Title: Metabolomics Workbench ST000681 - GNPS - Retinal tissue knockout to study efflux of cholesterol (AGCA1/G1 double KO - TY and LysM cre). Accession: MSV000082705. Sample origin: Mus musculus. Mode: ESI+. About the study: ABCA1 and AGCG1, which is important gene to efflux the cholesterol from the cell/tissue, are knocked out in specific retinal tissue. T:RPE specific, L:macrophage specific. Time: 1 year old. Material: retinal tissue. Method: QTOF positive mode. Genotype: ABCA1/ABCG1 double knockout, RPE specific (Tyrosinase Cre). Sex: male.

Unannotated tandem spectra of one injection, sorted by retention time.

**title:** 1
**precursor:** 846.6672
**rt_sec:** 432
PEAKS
184.074[0.15], 788.614[1.00], 838.632[0.15], 846.668[0.23]

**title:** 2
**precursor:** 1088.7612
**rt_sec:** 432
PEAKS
184.073[0.12], 788.615[0.52], 846.665[0.07], 958.675[0.01]
1085.286[0.01], 1088.764[1.00]

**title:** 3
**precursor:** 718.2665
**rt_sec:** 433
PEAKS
147.118[0.08], 184.074[0.09], 215.144[0.17], 223.052[0.51]
241.063[0.15], 243.176[0.07], 271.206[0.33], 279.116[1.00]
287.024[0.08], 297.126[0.21], 305.035[0.10], 335.175[0.21]
343.086[0.19], 361.098[0.12], 417.160[0.08], 437.129[0.09]
493.190[0.11], 605.317[0.56]

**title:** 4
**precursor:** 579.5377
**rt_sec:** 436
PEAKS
57.072[0.01], 81.069[0.01], 123.113[0.01], 143.016[0.28]
161.033[0.02], 179.040[0.01], 253.256[0.02], 263.252[0.02]
301.140[0.17], 329.215[0.28], 347.231[0.03], 449.326[0.04]
449.344[0.02], 513.747[0.01], 515.414[0.61], 532.439[0.15]
561.547[0.07], 579.533[1.00]

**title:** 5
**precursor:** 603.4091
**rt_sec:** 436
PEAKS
143.018[0.06], 161.024[0.02], 253.254[0.03], 262.253[0.02]
263.257[0.02], 301.141[0.22], 329.214[0.13], 347.222[0.04]
449.340[0.06], 515.410[0.45], 532.402[0.02], 532.439[0.07]
532.474[0.04], 561.539[0.07], 579.287[0.02], 579.312[0.02]
579.444[0.03], 579.533[1.00]

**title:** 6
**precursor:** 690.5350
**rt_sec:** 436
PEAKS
299.263[0.08], 301.142[0.17], 313.265[0.04], 313.285[0.05]
329.211[0.15], 347.220[0.04], 392.296[0.02], 449.329[0.03]
515.411[0.41], 532.439[0.11], 549.511[0.02], 561.552[0.06]
579.436[0.03], 579.459[0.03], 579.535[1.00], 603.439[0.03]
603.515[0.05], 690.537[0.23]

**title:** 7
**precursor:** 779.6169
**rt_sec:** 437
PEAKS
184.074[0.08], 307.298[0.03], 387.290[0.83], 388.293[1.00]
392.292[0.48], 393.296[0.38], 510.298[0.07], 511.302[0.09]
605.553[0.05], 637.553[0.06], 638.557[0.87], 728.557[0.20]
731.492[0.10], 742.532[0.19], 761.557[0.08], 774.543[0.40]
774.644[0.29], 777.093[0.05]

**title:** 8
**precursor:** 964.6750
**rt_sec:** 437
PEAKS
184.074[0.23], 814.628[0.01], 862.632[0.16], 864.647[1.00]
964.680[0.94]

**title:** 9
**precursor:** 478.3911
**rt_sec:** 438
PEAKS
88.114[0.31], 168.000[0.01], 279.097[0.02], 282.179[0.01]
300.188[0.01], 301.144[1.00], 349.183[0.01], 366.120[0.01]
366.162[0.01], 366.265[0.15], 461.299[0.02], 478.387[0.04]
478.398[0.03]

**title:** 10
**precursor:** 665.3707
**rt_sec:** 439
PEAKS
215.141[0.02], 235.052[0.03], 264.267[0.02], 285.243[0.24]
291.114[0.03], 301.143[0.09], 313.275[0.27], 366.261[0.02]
479.277[0.02], 523.468[0.58], 535.335[1.00], 535.519[0.02]
558.420[0.04], 558.509[0.10], 567.264[0.03], 605.314[0.06]
623.320[0.09], 665.368[0.04]

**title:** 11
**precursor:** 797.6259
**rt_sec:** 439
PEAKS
655.566[0.57], 656.567[1.00]

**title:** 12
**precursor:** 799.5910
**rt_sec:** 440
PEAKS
184.074[0.06], 655.566[0.08], 656.570[1.00], 657.570[0.02]
658.574[0.10], 797.590[0.36]

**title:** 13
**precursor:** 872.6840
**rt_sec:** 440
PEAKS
164.009[0.02], 184.073[0.19], 633.584[0.01], 655.550[0.01]
655.585[0.01], 677.549[0.11], 760.585[0.15], 775.524[0.10]
805.679[0.99], 814.629[0.59], 818.567[1.00], 872.686[0.20]

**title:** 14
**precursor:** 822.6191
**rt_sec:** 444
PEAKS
184.074[0.02], 663.496[1.00], 681.579[0.29], 764.608[0.02]

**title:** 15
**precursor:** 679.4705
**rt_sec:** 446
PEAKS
59.064[0.03], 88.113[0.01], 219.213[0.01], 237.221[0.01]
239.236[0.01], 285.250[0.02], 311.260[0.45], 313.274[0.63]
339.286[0.01], 549.487[1.00], 567.504[0.07], 584.258[0.01]
584.379[0.03], 584.430[0.04], 584.525[0.42], 679.464[0.96]

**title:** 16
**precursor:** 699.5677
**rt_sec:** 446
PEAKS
59.064[0.35], 311.259[0.13], 313.276[0.16], 339.286[0.01]
549.492[0.40], 567.501[0.03], 579.527[0.03], 584.373[0.01]
584.422[0.01], 584.527[0.17], 601.518[0.04], 679.363[0.16]
679.468[0.96], 679.562[0.03], 679.621[0.02], 679.641[0.02]
679.668[0.02], 699.567[1.00]

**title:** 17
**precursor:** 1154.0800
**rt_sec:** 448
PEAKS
588.533[0.09], 631.567[0.02], 685.562[0.04], 767.514[0.03]
770.507[0.04], 772.621[0.13], 783.529[0.11], 826.575[1.00]
1154.077[0.09]

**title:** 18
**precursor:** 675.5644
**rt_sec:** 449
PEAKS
59.063[0.28], 262.254[0.01], 574.554[0.04], 639.496[1.00]
650.621[0.95], 675.564[0.55]

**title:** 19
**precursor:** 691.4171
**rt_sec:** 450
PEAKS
262.254[0.02], 265.251[0.01], 269.232[0.02], 293.228[0.05]
301.141[0.27], 311.237[0.07], 339.289[0.66], 385.272[0.13]
413.264[0.72], 574.552[0.04], 592.554[0.02], 639.496[0.11]
649.517[0.20], 650.615[0.12], 667.527[0.21], 675.562[0.10]
684.552[1.00], 691.418[0.20]

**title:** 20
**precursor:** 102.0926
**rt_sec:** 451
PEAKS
57.074[0.02], 58.068[0.03], 60.048[1.00], 60.085[0.22]
74.098[0.02], 102.095[0.08]

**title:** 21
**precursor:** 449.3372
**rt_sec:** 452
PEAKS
59.064[0.77], 149.024[0.55], 167.034[0.05], 191.082[0.01]
209.074[0.01], 279.159[0.10], 301.135[0.03], 301.150[0.03]
366.264[0.01], 366.279[0.02], 391.288[0.32], 413.267[1.00]
413.315[0.02], 449.332[0.21]

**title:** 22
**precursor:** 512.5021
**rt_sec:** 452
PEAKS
133.084[0.04], 149.025[0.29], 167.036[0.07], 177.122[0.02]
256.263[0.07], 279.158[0.06], 283.265[0.10], 301.142[0.08]
327.201[0.06], 337.208[0.04], 391.285[0.35], 411.958[0.03]
413.267[1.00], 449.282[0.06], 449.336[0.31], 463.471[0.02]
495.470[0.05], 512.501[0.60]

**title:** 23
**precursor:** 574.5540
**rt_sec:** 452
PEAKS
149.023[0.07], 205.086[0.04], 250.254[0.03], 256.264[0.03]
262.253[0.40], 279.158[0.12], 280.264[0.05], 283.263[0.03]
301.140[0.01], 391.288[0.06], 413.266[0.20], 449.339[0.07]
512.334[0.02], 512.423[0.01], 512.505[0.20], 544.548[0.02]
556.540[0.06], 574.552[1.00]

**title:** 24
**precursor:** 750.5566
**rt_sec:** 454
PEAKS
88.114[0.10], 439.203[0.01], 495.265[0.04], 551.329[0.03]
607.391[0.02], 663.450[0.03], 685.436[0.27], 748.170[0.01]
750.556[1.00]

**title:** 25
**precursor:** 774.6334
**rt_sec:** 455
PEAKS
184.074[0.35], 577.515[0.03], 619.563[0.05], 685.428[0.03]
718.532[0.02], 750.557[0.68], 760.584[1.00], 774.631[0.52]

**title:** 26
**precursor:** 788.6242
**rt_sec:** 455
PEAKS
125.000[0.01], 184.074[1.00], 185.076[0.11], 769.656[0.01]
770.655[0.04], 786.150[0.03]

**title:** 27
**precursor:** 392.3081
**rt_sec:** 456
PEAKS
57.073[0.03], 71.088[0.04], 113.136[0.01], 121.030[0.01]
149.024[1.00], 150.027[0.50], 167.033[0.16], 168.039[0.07]
279.156[0.02], 280.165[0.06]

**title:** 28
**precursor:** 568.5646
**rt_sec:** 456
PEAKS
149.024[1.00], 150.028[0.45], 167.033[0.15], 168.046[0.06]
175.130[0.08], 261.146[0.04], 266.288[0.11], 279.161[0.07]
280.159[0.17], 284.290[0.14], 284.313[0.07], 302.299[0.08]
392.289[0.50], 425.310[0.25], 442.348[0.21], 491.506[0.03]
550.558[0.53], 568.561[0.79]

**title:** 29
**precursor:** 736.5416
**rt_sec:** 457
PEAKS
74.099[0.23], 149.025[0.13], 150.026[0.08], 167.033[0.07]
184.074[0.31], 185.074[0.12], 280.164[0.14], 284.295[0.22]
392.290[0.28], 425.305[0.11], 442.330[0.12], 442.346[0.10]
524.482[0.12], 550.556[0.74], 568.569[1.00], 701.406[0.75]
701.504[0.11], 701.579[0.44]

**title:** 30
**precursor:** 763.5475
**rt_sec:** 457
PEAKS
101.109[0.04], 184.074[0.81], 185.075[0.16], 186.078[0.02]
284.295[0.05], 392.285[0.06], 425.300[0.02], 425.322[0.02]
524.478[0.03], 550.555[0.18], 568.565[0.21], 663.489[0.02]
693.535[0.02], 701.407[0.16], 701.572[0.08], 701.605[0.02]
701.640[0.02], 736.557[1.00]

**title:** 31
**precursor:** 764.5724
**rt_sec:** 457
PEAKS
101.109[0.01], 102.129[0.10], 184.074[0.32], 185.077[0.06]
186.079[0.01], 392.290[0.02], 550.554[0.04], 568.567[0.05]
579.529[0.08], 607.378[0.01], 623.501[0.06], 663.456[0.04]
701.412[0.04], 701.499[0.01], 701.569[0.01], 736.557[0.31]
761.164[0.01], 764.582[1.00]

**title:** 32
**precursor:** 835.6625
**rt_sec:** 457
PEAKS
184.073[0.03], 626.584[0.09], 652.596[0.07], 750.577[0.18]
759.533[0.01], 763.609[0.02], 764.581[0.03], 776.592[0.14]
802.571[0.11], 809.650[0.58], 835.660[1.00]

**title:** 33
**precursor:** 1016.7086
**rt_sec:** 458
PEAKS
184.074[0.21], 588.547[0.01], 651.532[0.30], 653.602[0.01]
777.593[0.05], 790.631[0.82], 792.554[0.18], 808.603[0.02]
809.643[0.02], 835.654[0.07], 835.694[0.01], 836.502[0.01]
836.672[0.14], 848.570[0.02], 848.649[0.32], 866.555[0.01]
866.659[0.77], 1016.711[1.00]

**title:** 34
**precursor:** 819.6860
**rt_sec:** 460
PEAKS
184.074[0.20], 185.077[0.04], 186.078[0.03], 219.176[0.01]
607.566[0.04], 627.534[0.04], 629.547[0.09], 753.536[0.17]
760.613[0.01], 761.589[0.07], 790.626[0.02], 812.542[0.02]
812.614[1.00]

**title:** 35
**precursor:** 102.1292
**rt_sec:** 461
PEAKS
53.006[0.01], 57.072[0.02], 58.069[0.03], 59.903[0.01]
60.048[0.44], 60.084[0.27], 61.070[0.01], 74.098[0.02]
84.085[0.01], 102.130[1.00]

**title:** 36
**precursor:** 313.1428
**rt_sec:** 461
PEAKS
57.072[0.02], 59.065[0.07], 65.042[0.10], 91.056[0.46]
121.030[0.08], 149.023[1.00], 149.047[0.09], 205.085[0.28]
239.073[0.13], 296.201[0.16]

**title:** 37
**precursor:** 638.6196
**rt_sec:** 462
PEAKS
59.063[0.07], 271.242[0.08], 289.252[0.21], 301.143[0.09]
313.273[0.93], 314.277[0.08], 363.289[0.82], 364.293[0.05]
413.266[0.09], 562.554[0.10], 579.535[0.07], 580.538[0.05]
601.516[0.88], 603.528[0.11], 619.529[0.49], 621.537[0.08]
636.555[1.00], 638.613[0.23]

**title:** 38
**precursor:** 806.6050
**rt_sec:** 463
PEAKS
184.073[0.03], 387.291[0.01], 392.292[0.11], 415.321[0.22]
495.266[0.01], 538.328[0.02], 551.327[0.01], 580.537[0.01]
591.568[0.10], 607.393[0.02], 663.448[0.07], 665.490[0.02]
665.584[0.21], 721.508[0.15], 732.583[0.12], 750.546[0.01]
788.587[0.01], 806.600[1.00]

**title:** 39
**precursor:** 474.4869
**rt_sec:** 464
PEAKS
59.063[0.05], 89.064[0.03], 107.071[0.12], 127.083[0.01]
149.026[0.02], 275.264[0.06], 380.250[0.03], 380.270[0.07]
380.338[0.04], 380.437[0.02], 447.391[0.02], 449.342[1.00]
457.453[0.08], 464.340[0.05], 464.362[0.04], 464.386[0.10]
464.478[0.03], 474.490[0.14]

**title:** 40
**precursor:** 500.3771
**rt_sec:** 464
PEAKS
59.051[0.07], 289.271[0.04], 362.183[0.04], 380.283[0.05]
380.335[0.08], 449.312[0.10], 449.340[0.76], 464.374[0.22]
474.262[0.12], 474.302[0.06], 474.451[0.07], 474.470[0.08]
474.500[0.12], 478.255[0.05], 478.297[0.06], 478.338[0.11]
478.392[1.00], 483.354[0.09]

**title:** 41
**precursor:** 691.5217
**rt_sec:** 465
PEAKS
264.269[0.09], 267.214[0.06], 285.219[0.11], 301.142[0.33]
341.306[0.48], 359.260[0.09], 413.265[1.00], 534.530[0.09]
552.531[0.21], 579.534[0.10], 625.507[0.13], 625.535[0.13]
643.528[0.22], 660.557[0.62], 677.503[0.07], 677.579[0.17]
677.617[0.05], 691.520[0.81]

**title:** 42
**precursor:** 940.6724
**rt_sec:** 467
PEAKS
184.074[0.08], 651.534[0.05], 836.542[0.05], 836.666[0.18]
881.617[0.01], 918.694[1.00], 940.675[0.16]

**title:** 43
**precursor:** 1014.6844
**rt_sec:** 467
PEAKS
184.073[0.01], 651.531[0.04], 757.610[0.04], 777.597[0.03]
831.623[0.05], 836.552[0.07], 836.665[0.14], 881.590[0.02]
881.622[0.01], 918.691[1.00], 940.674[0.41], 940.785[0.01]
955.623[0.07], 1014.686[0.88]

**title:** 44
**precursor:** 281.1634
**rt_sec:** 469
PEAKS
57.072[0.01], 58.080[0.01], 65.042[0.01], 121.031[0.06]
122.034[0.06], 123.034[0.04], 127.089[0.02], 149.025[0.61]
150.028[0.85], 151.029[1.00], 205.087[0.03], 206.091[0.06]
207.092[0.12]

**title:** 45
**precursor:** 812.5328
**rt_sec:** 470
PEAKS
184.074[0.05], 341.305[0.02], 551.499[0.01], 591.496[0.20]
627.533[0.15], 629.548[0.01], 633.581[1.00], 647.500[0.05]
690.481[0.01], 774.600[0.78], 794.679[0.04]

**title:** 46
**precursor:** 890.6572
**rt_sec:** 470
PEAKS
184.074[0.11], 341.306[0.02], 591.499[0.10], 627.532[0.21]
632.630[0.03], 633.582[0.48], 647.508[0.02], 690.491[0.01]
753.529[0.02], 774.597[0.40], 794.674[0.05], 812.607[1.00]
830.523[0.01], 831.569[0.01], 890.654[0.62]

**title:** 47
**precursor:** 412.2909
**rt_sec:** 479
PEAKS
59.052[0.08], 87.045[0.02], 88.116[0.02], 117.091[0.02]
135.110[0.01], 175.130[0.08], 203.132[0.02], 233.172[0.02]
285.191[0.01], 285.248[0.02], 302.145[1.00], 302.302[0.06]
302.320[0.02], 367.264[0.01], 395.099[0.02], 395.260[0.23]
412.290[0.26]

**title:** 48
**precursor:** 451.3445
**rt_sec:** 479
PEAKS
59.064[0.31], 60.067[0.05], 149.029[0.04], 175.136[0.04]
203.133[0.04], 233.183[0.03], 301.184[0.04], 302.144[1.00]
302.228[0.03], 302.306[0.06], 367.272[0.06], 395.267[0.43]
395.393[0.03], 412.243[0.05], 412.292[0.46], 412.356[0.04]
412.395[0.05], 451.349[0.15]

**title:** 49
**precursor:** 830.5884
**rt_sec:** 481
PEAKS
164.010[0.01], 184.072[0.01], 253.253[0.01], 407.257[0.01]
579.534[1.00], 667.525[0.69], 694.534[0.34], 731.489[0.04]
770.532[0.03], 774.539[0.13], 787.558[0.03]

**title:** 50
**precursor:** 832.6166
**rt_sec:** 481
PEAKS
184.072[0.03], 385.275[0.10], 392.294[0.05], 579.531[0.39]
633.532[0.01], 635.536[0.03], 667.529[0.27], 668.524[0.02]
694.539[0.11], 731.503[0.05], 770.530[0.04], 774.537[0.17]
776.557[0.24], 787.560[0.05], 789.571[0.02], 830.614[0.64]
830.684[0.30], 832.619[1.00]

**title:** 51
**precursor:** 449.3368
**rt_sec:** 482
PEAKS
59.064[0.87], 149.023[0.32], 167.035[0.02], 189.012[0.02]
209.081[0.01], 279.159[0.04], 301.140[0.07], 366.245[0.01]
366.266[0.02], 391.285[0.21], 413.265[1.00], 449.336[0.22]

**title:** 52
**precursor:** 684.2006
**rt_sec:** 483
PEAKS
239.095[0.03], 250.253[0.03], 262.253[0.43], 264.269[0.09]
280.263[0.07], 299.061[0.02], 341.017[0.03], 341.305[0.03]
355.071[0.09], 359.030[0.11], 429.088[0.22], 598.593[0.03]
610.595[0.11], 628.603[1.00], 645.541[0.07], 646.541[0.09]
646.612[0.20], 684.201[0.90]

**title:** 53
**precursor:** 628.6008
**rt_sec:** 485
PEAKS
250.252[0.06], 256.265[0.02], 262.253[0.77], 264.268[0.06]
280.263[0.13], 283.266[0.02], 301.140[0.55], 311.295[0.03]
342.309[0.02], 540.532[0.45], 567.519[0.03], 579.293[0.11]
579.533[0.16], 584.565[0.03], 584.589[0.04], 602.582[1.00]
610.586[0.07], 628.598[0.86]

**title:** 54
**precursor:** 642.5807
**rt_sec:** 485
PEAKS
250.251[0.01], 262.253[0.14], 264.265[0.02], 280.265[0.02]
301.139[0.07], 540.531[0.08], 579.276[0.01], 579.297[0.01]
579.533[0.04], 584.559[0.01], 584.583[0.01], 598.596[0.01]
602.586[0.16], 610.595[0.02], 628.535[0.03], 628.600[0.26]
640.537[0.01], 642.577[1.00]

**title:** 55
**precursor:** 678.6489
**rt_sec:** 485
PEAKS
59.064[0.05], 580.539[0.01], 602.577[0.02], 628.603[0.02]
642.576[0.22], 668.588[1.00], 678.649[0.26]

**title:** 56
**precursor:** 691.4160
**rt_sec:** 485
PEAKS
262.252[0.01], 301.142[0.19], 413.264[0.50], 580.547[0.01]
602.582[0.03], 628.603[0.03], 642.577[0.21], 660.622[0.01]
668.526[0.37], 668.590[1.00], 678.475[0.05], 678.542[0.01]
678.565[0.02], 678.645[0.51], 691.418[0.11]

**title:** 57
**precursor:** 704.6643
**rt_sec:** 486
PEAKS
59.063[0.25], 301.141[0.23], 313.271[0.02], 413.266[0.62]
602.588[0.02], 628.588[0.03], 642.577[0.14], 666.403[0.02]
668.507[0.09], 668.588[0.80], 678.476[0.03], 678.544[0.03]
678.648[0.34], 691.417[0.13], 691.466[0.02], 691.524[0.15]
691.658[0.03], 704.663[1.00]

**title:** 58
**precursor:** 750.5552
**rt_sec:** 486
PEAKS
88.114[0.10], 301.139[0.08], 413.265[0.27], 563.540[0.02]
628.592[0.02], 628.624[0.02], 642.573[0.07], 668.533[0.35]
668.584[0.39], 678.491[0.02], 678.641[0.15], 691.413[0.06]
691.524[0.08], 691.555[0.02], 704.483[0.02], 704.572[0.05]
704.661[1.00], 750.553[0.71]

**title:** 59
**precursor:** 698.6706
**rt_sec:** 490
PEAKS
59.064[0.07], 264.268[0.05], 282.281[0.06], 300.288[0.06]
318.307[0.03], 340.360[0.03], 536.542[0.01], 553.461[0.21]
553.518[0.01], 589.468[0.01], 589.535[0.11], 604.598[0.06]
605.564[0.02], 622.615[0.42], 638.562[0.01], 640.537[0.02]
640.620[1.00], 698.673[0.27]

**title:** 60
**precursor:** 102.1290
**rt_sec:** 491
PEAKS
57.073[0.02], 58.068[0.03], 60.047[0.39], 60.084[0.24]
74.099[0.02], 84.084[0.01], 102.129[1.00]
